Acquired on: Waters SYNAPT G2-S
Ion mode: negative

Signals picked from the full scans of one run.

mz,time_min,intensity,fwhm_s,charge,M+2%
145.061,0.70,7.7e2,29,-,-
288.984,0.85,1.4e3,13,-,-
203.996,0.85,1.2e3,13,-,-
289.065,0.85,1.0e3,20,-,-
248.022,0.85,7.1e2,29,-,-
153.030,0.91,1.1e3,12,-,-
206.958,0.91,5.0e2,20,-,-
228.939,0.98,1.1e3,12,-,-
253.917,0.98,9.8e2,15,-,-
151.887,0.98,8.9e2,16,-,-
168.889,0.98,8.8e2,20,-,-
152.894,0.98,7.7e2,16,-,-
292.954,0.98,7.3e2,20,-,-
275.898,0.98,5.3e2,16,-,-
199.940,1.04,1.4e3,20,-,-
280.987,1.04,1.2e3,28,-,-
173.092,1.04,9.5e2,25,-,-
213.000,1.04,9.5e2,20,-,-
463.981,1.04,7.1e2,15,-,-
289.934,1.04,6.6e2,16,-,-
370.901,1.04,6.2e2,20,-,-
155.951,1.04,5.5e2,16,-,-
196.883,1.04,4.4e2,25,-,-
160.061,1.10,1.3e3,20,-,-
248.966,1.10,1.2e3,16,-,-
270.957,1.10,5.3e2,25,-,-
284.084,1.10,4.8e2,16,-,-
152.917,1.10,3.1e2,25,-,-
252.997,1.10,2.9e2,33,-,-
249.005,1.18,1.4e3,23,1,-
440.005,1.18,1.2e3,16,-,-
359.094,1.18,1.1e3,16,-,-
296.959,1.18,2.5e2,28,-,-
206.987,1.24,1.3e3,16,-,-
176.979,1.24,1.1e3,16,-,-
345.011,1.24,7.1e2,16,-,-
245.112,1.24,6.1e2,16,-,-
234.000,1.24,5.9e2,16,-,-
327.081,1.24,5.3e2,20,-,-
323.034,1.24,5.0e2,16,-,-
198.065,1.24,3.8e2,23,-,-
140.046,1.32,1.3e3,16,-,-
257.076,1.32,1.1e3,16,-,-
232.997,1.32,9.8e2,33,-,-
227.066,1.32,7.1e2,16,-,-
259.997,1.32,5.7e2,13,-,-
242.942,1.32,2.2e2,28,-,-
146.961,1.32,2.0e2,36,-,-
198.040,1.37,1.1e3,16,-,-
186.928,1.37,1.0e3,28,-,-
254.921,1.37,6.3e2,20,-,-
332.957,1.37,5.0e2,31,-,-
202.964,1.37,4.5e2,23,-,-
329.047,1.37,3.9e2,36,-,-
169.011,1.37,2.7e2,20,-,-
269.062,1.45,1.0e3,20,-,-
146.025,1.45,8.2e2,20,-,-
382.095,1.45,7.5e2,43,-,-
262.991,1.45,3.7e2,23,-,-
384.023,1.45,1.9e2,20,-,-
202.018,1.51,1.1e3,20,-,-
100.077,1.51,1.0e3,12,-,-
108.046,1.51,9.4e2,23,-,-
210.038,1.51,4.9e2,40,-,-
215.052,1.51,4.2e2,25,-,-
101.941,1.51,3.5e2,36,-,-
162.893,1.51,2.7e2,44,-,-
232.057,1.57,1.0e3,23,-,-
145.931,1.57,8.8e2,33,-,-
112.986,1.57,6.1e2,23,-,-
439.010,1.57,4.3e2,28,-,-
234.990,1.65,1.4e3,32,-,-
143.035,1.65,1.4e3,20,-,-
211.022,1.65,9.6e2,20,-,-
451.101,1.65,7.3e2,12,-,-
130.966,1.65,5.3e2,33,-,-
239.901,1.65,4.1e2,36,-,-
371.079,1.78,1.4e3,17,-,-
307.047,1.78,9.4e2,21,-,-
259.984,1.78,8.8e2,17,-,-
445.091,1.84,1.1e3,13,-,-
175.061,1.84,1.0e3,21,-,-
246.043,1.84,1.0e3,25,-,-
115.040,1.84,9.4e2,13,-,-
229.070,1.84,8.5e2,17,-,-
202.071,1.84,7.7e2,13,-,-
152.035,1.84,5.5e2,28,-,-
333.076,1.92,1.4e3,12,-,-
260.021,1.92,1.3e3,25,-,-
101.025,1.92,8.6e2,20,-,-
217.071,1.92,7.5e2,25,-,-
241.070,1.92,5.6e2,29,-,-
389.103,1.98,1.4e3,24,-,-
291.015,1.98,1.3e3,32,-,-
231.085,1.98,1.1e3,25,-,-
153.055,1.98,1.1e3,49,-,-
143.071,1.98,1.0e3,29,-,-
171.065,1.98,7.3e2,25,-,-
443.112,2.04,1.4e3,29,-,-
391.119,2.04,1.4e3,29,-,-
259.079,2.04,1.3e3,25,-,-
387.087,2.04,1.3e3,20,-,-
431.149,2.04,1.1e3,17,-,-
351.068,2.04,1.0e3,20,-,-
419.185,2.04,1.0e3,32,-,-
169.050,2.04,8.5e2,24,-,-
199.060,2.04,6.9e2,29,-,-
401.102,2.12,1.4e3,32,-,-
417.134,2.12,9.9e2,20,-,-
395.023,2.12,6.9e2,29,-,-
445.201,2.18,1.4e3,74,-,-
347.114,2.18,1.4e3,12,-,-
437.101,2.18,1.1e3,41,-,-
467.110,2.18,8.4e2,24,-,-
253.069,2.18,7.0e2,37,-,-
213.075,2.26,1.4e3,49,-,-
348.108,2.26,1.2e3,29,-,-
169.086,2.26,1.1e3,29,-,-
443.185,2.40,1.4e3,37,-,-
114.028,2.40,6.7e2,37,-,-
219.063,2.46,1.1e3,29,-,-
335.073,2.52,1.4e3,29,-,-
103.004,2.60,1.1e3,33,-,-
457.065,2.60,1.1e3,28,-,-
469.161,2.60,5.8e2,17,-,-
330.094,2.60,5.1e2,21,-,-
283.115,2.66,1.3e3,37,-,-
331.098,2.66,1.3e3,70,-,-
308.112,2.66,1.1e3,20,-,-
219.025,2.66,4.4e2,40,-,-
315.014,2.74,1.4e3,28,-,-
416.159,2.74,1.3e3,17,-,-
235.058,2.74,1.3e3,28,-,-
441.171,2.74,5.4e2,57,-,-
417.134,2.74,4.5e2,40,-,-
251.091,2.80,1.0e3,45,-,-
275.091,2.80,4.3e2,48,-,-
320.115,2.88,1.2e3,28,-,-
297.006,2.88,5.5e2,20,-,-
317.064,2.94,4.0e2,41,-,-
183.102,2.99,1.4e3,33,-,-
381.077,2.99,1.3e3,77,-,-
213.112,2.99,6.7e2,50,-,-
403.191,3.07,9.8e2,21,-,-
469.127,3.07,9.1e2,37,-,-
313.035,3.07,7.8e2,35,-,-
329.121,3.07,7.3e2,41,-,-
430.210,3.07,6.9e2,45,-,-
477.098,3.07,6.4e2,17,-,-
241.107,3.13,1.4e3,25,-,-
431.222,3.13,9.2e2,36,-,-
369.079,3.13,8.2e2,12,-,-
147.047,3.13,7.8e2,28,-,-
315.179,3.13,6.0e2,20,-,-
455.149,3.13,5.6e2,17,-,-
467.150,3.13,4.9e2,40,-,-
279.084,3.13,4.5e2,37,-,-
299.159,3.21,1.2e3,28,-,-
445.165,3.21,1.2e3,21,1,-
346.129,3.21,1.0e3,21,-,-
357.064,3.21,1.0e3,12,-,-
443.149,3.21,7.2e2,37,-,-
246.037,3.21,5.0e2,28,-,-
451.117,3.27,1.2e3,23,-,-
185.118,3.27,1.2e3,28,-,-
233.042,3.27,1.2e3,32,-,-
471.178,3.27,7.5e2,40,-,-
497.190,3.27,7.3e2,52,-,-
405.115,3.27,5.9e2,45,-,-
271.026,3.27,4.9e2,41,-,-
233.080,3.27,4.3e2,53,-,-
162.023,3.35,1.2e3,16,-,-
229.107,3.35,1.1e3,61,-,-
527.242,3.35,8.8e2,37,-,-
462.136,3.35,5.6e2,33,-,-
307.114,3.35,5.3e2,28,-,-
199.134,3.41,1.3e3,25,-,-
429.132,3.41,1.2e3,48,-,-
303.085,3.41,9.3e2,25,-,-
242.943,3.41,8.9e2,33,-,-
384.134,3.41,5.4e2,23,-,-
310.927,3.41,3.9e2,63,-,-
254.923,3.41,3.0e2,32,-,-
449.197,3.47,1.1e3,45,-,-
321.092,3.47,5.6e2,41,-,-
209.081,3.47,5.2e2,20,-,-
441.131,3.47,4.4e2,28,-,-
318.135,3.47,4.3e2,36,-,-
186.928,3.47,3.9e2,52,-,-
332.115,3.54,5.5e2,20,-,-
303.051,3.54,4.9e2,45,-,-
433.200,3.54,4.8e2,36,-,-
431.088,3.60,1.0e3,32,-,-
455.181,3.60,9.6e2,16,-,-
217.048,3.60,8.1e2,28,-,-
473.098,3.60,3.1e2,48,-,-
175.959,3.60,2.3e2,23,-,-
195.102,3.68,4.5e2,52,-,-
309.040,3.68,3.5e2,40,-,-
316.118,3.68,3.3e2,49,-,-
497.105,3.68,3.0e2,49,-,-
225.111,3.74,1.3e3,20,-,-
322.130,3.74,1.0e3,28,-,-
384.931,3.74,3.2e2,28,-,-
445.161,3.74,2.9e2,33,-,-
378.913,3.74,2.5e2,36,-,-
223.095,3.74,2.3e2,28,-,-
549.107,3.82,1.2e3,12,-,-
447.217,3.82,1.2e3,40,-,-
407.131,3.82,8.5e2,15,-,-
497.063,3.82,7.6e2,28,-,-
213.112,3.82,6.6e2,45,-,-
555.097,3.82,3.6e2,25,-,-
475.114,3.82,3.5e2,40,-,-
229.143,3.88,1.4e3,17,-,-
248.987,3.88,1.4e3,23,-,-
133.014,3.88,1.1e3,17,-,-
535.121,3.88,7.1e2,28,-,-
617.077,3.88,6.2e2,28,-,-
311.144,3.88,5.9e2,25,-,-
467.109,3.88,4.4e2,56,-,-
509.154,3.88,4.3e2,36,-,-
111.009,3.88,3.6e2,57,-,-
305.097,3.88,2.8e2,28,-,-
495.103,3.94,1.4e3,28,-,-
473.122,3.94,1.2e3,20,-,-
201.021,3.94,1.1e3,15,-,-
281.100,3.94,5.1e2,28,-,-
399.123,4.01,1.1e3,68,-,-
316.944,4.01,6.6e2,72,-,-
487.112,4.01,5.6e2,40,-,-
519.141,4.01,5.4e2,41,-,-
532.167,4.01,4.7e2,21,-,-
341.029,4.07,1.3e3,28,-,-
287.147,4.07,1.1e3,23,-,-
737.072,4.07,4.6e2,28,-,-
242.995,4.15,1.3e3,20,-,-
498.068,4.15,1.3e3,12,-,-
431.090,4.15,1.2e3,20,-,-
457.098,4.15,8.6e2,23,-,-
549.086,4.15,6.6e2,23,-,-
482.105,4.15,4.5e2,23,-,-
397.856,4.15,4.2e2,28,-,-
486.028,4.15,3.6e2,23,-,-
489.060,4.15,3.1e2,23,-,-
146.936,4.15,2.0e2,23,-,-
539.240,4.21,1.0e3,33,-,-
469.161,4.21,9.4e2,20,-,-
249.078,4.21,7.9e2,20,-,-
437.101,4.21,6.2e2,25,-,-
531.070,4.29,1.3e3,32,-,-
471.179,4.29,9.5e2,20,-,-
393.114,4.29,9.4e2,20,-,-
169.087,4.29,4.0e2,25,-,-
217.086,4.35,6.0e2,28,-,-
183.102,4.41,1.3e3,20,-,-
387.179,4.41,1.3e3,17,-,-
359.132,4.41,9.3e2,12,-,-
386.148,4.41,5.0e2,28,-,-
375.161,4.49,1.4e3,20,-,-
443.149,4.49,9.6e2,28,-,-
467.091,4.49,7.9e2,21,-,-
367.078,4.49,3.5e2,15,-,-
320.150,4.54,5.4e2,17,-,-
433.205,4.54,2.7e2,40,-,-
189.092,4.62,1.4e3,25,-,-
334.130,4.62,1.1e3,25,-,-
157.013,4.62,1.0e3,21,-,-
427.152,4.62,9.6e2,16,-,-
455.088,4.62,6.9e2,33,-,-
553.058,4.62,6.1e2,33,-,-
291.085,4.62,5.2e2,20,-,-
328.109,4.62,4.6e2,28,-,-
541.256,4.68,1.1e3,32,-,-
361.183,4.68,4.2e2,25,-,-
257.137,4.68,3.2e2,48,-,-
254.914,4.76,3.9e2,44,-,-
158.978,4.76,2.6e2,48,-,-
262.109,4.76,2.5e2,28,-,-
187.007,4.82,1.3e3,64,-,-
485.065,4.82,1.1e3,23,-,-
389.138,4.82,1.0e3,16,-,-
457.163,4.82,4.3e2,53,-,-
269.172,4.82,3.2e2,40,-,-
211.907,4.82,2.3e2,28,-,-
229.142,4.88,1.0e3,15,-,-
181.122,4.88,1.0e3,23,-,-
501.034,4.88,9.1e2,12,-,-
535.204,4.88,6.7e2,25,-,-
137.097,4.96,1.2e3,33,-,-
395.127,4.96,1.1e3,15,-,-
146.961,4.96,8.9e2,56,-,-
413.211,4.96,3.1e2,28,-,-
271.872,4.96,2.8e2,68,-,-
251.090,4.96,2.3e2,36,-,-
203.033,4.96,2.2e2,28,-,-
199.942,4.96,1.6e2,28,-,-
611.259,5.01,1.3e3,16,1,-
279.122,5.01,8.0e2,20,-,-
399.124,5.01,5.9e2,20,-,-
421.106,5.01,5.7e2,13,-,-
378.914,5.01,5.0e2,56,-,-
254.923,5.01,2.9e2,76,-,-
304.912,5.01,2.5e2,21,-,-
111.009,5.01,2.5e2,44,-,-
401.074,5.09,9.2e2,25,-,-
225.111,5.09,9.1e2,25,-,-
342.036,5.09,5.6e2,31,-,-
469.061,5.09,4.7e2,36,-,-
247.094,5.09,4.4e2,28,-,-
365.884,5.09,3.5e2,49,-,-
287.093,5.09,3.5e2,45,-,-
162.892,5.09,2.3e2,25,-,-
327.073,5.15,1.1e3,28,-,-
301.069,5.15,9.5e2,28,-,-
388.041,5.15,8.6e2,12,-,-
387.196,5.15,4.8e2,21,-,-
445.161,5.15,4.0e2,60,-,-
304.970,5.15,4.0e2,28,-,-
241.106,5.15,3.4e2,25,-,-
452.916,5.15,3.2e2,51,-,-
161.926,5.15,2.2e2,36,-,-
221.117,5.23,1.4e3,12,-,-
151.923,5.23,9.5e2,88,-,-
479.219,5.23,8.4e2,23,-,-
264.980,5.23,2.9e2,56,-,-
514.884,5.23,2.2e2,33,-,-
447.217,5.29,1.1e3,12,-,-
310.927,5.29,5.5e2,56,-,-
274.884,5.29,3.6e2,48,-,-
190.927,5.29,3.5e2,48,-,-
339.863,5.29,3.2e2,93,-,-
371.895,5.29,3.1e2,51,-,-
407.843,5.29,3.1e2,49,-,-
237.906,5.29,2.6e2,35,-,-
188.010,5.29,2.3e2,40,-,-
446.900,5.29,1.9e2,33,-,-
195.912,5.34,1.1e3,99,-,-
243.878,5.34,6.7e2,81,-,-
397.855,5.34,5.3e2,76,-,-
186.929,5.34,4.0e2,40,-,-
263.102,5.34,3.7e2,113,-,-
329.869,5.34,3.5e2,35,-,-
352.850,5.34,3.3e2,61,-,-
317.877,5.34,3.3e2,89,-,-
149.908,5.34,3.0e2,101,-,-
240.901,5.34,2.9e2,28,-,-
206.972,5.34,1.9e2,36,-,-
186.939,5.34,1.7e2,28,-,-
285.041,5.42,1.2e3,16,-,-
180.972,5.42,9.2e2,44,-,-
205.085,5.42,8.1e2,61,-,-
341.155,5.42,6.6e2,36,-,-
207.930,5.42,5.7e2,51,-,-
383.163,5.42,3.9e2,20,-,-
114.934,5.42,3.6e2,53,-,-
172.990,5.42,3.4e2,35,-,-
102.957,5.42,2.8e2,51,-,-
143.935,5.42,2.4e2,40,-,-
420.834,5.42,2.2e2,33,-,-
118.927,5.42,2.0e2,36,-,-
357.050,5.48,1.3e3,12,-,-
237.052,5.48,1.0e3,28,-,-
316.944,5.48,1.0e3,73,-,-
425.036,5.48,5.0e2,20,-,-
149.059,5.48,3.9e2,43,-,-
375.872,5.48,3.1e2,68,-,-
304.910,5.48,2.8e2,20,-,-
150.914,5.48,2.5e2,68,-,-
175.074,5.48,2.0e2,28,-,-
400.136,5.56,1.0e3,20,-,-
217.017,5.56,7.9e2,20,-,-
475.831,5.56,3.0e2,68,-,-
356.825,5.56,1.7e2,33,-,-
101.941,5.62,1.1e3,96,-,-
383.130,5.62,9.0e2,45,-,-
450.055,5.69,1.3e3,15,1,-
455.147,5.75,1.3e3,16,-,-
423.122,5.75,1.2e3,20,-,-
289.882,5.75,6.8e2,144,-,-
146.961,5.81,8.9e2,52,-,-
473.231,5.81,7.4e2,20,-,-
297.041,5.81,6.6e2,16,-,-
457.204,5.81,3.4e2,40,-,-
167.919,5.81,3.1e2,61,-,-
253.106,5.89,6.8e2,24,-,-
207.065,5.89,6.4e2,43,-,-
349.146,5.89,5.5e2,24,-,-
391.156,5.89,5.0e2,40,-,-
131.035,5.95,1.2e3,25,-,-
245.138,5.95,9.4e2,17,-,-
157.013,5.95,6.9e2,25,-,-
449.233,5.95,6.3e2,17,-,-
483.180,5.95,4.3e2,20,-,-
407.187,6.03,1.2e3,40,-,-
259.179,6.03,7.0e2,12,-,-
385.106,6.09,1.4e3,28,-,-
461.136,6.09,1.4e3,24,-,-
293.134,6.09,1.4e3,20,-,-
548.298,6.09,8.8e2,28,-,-
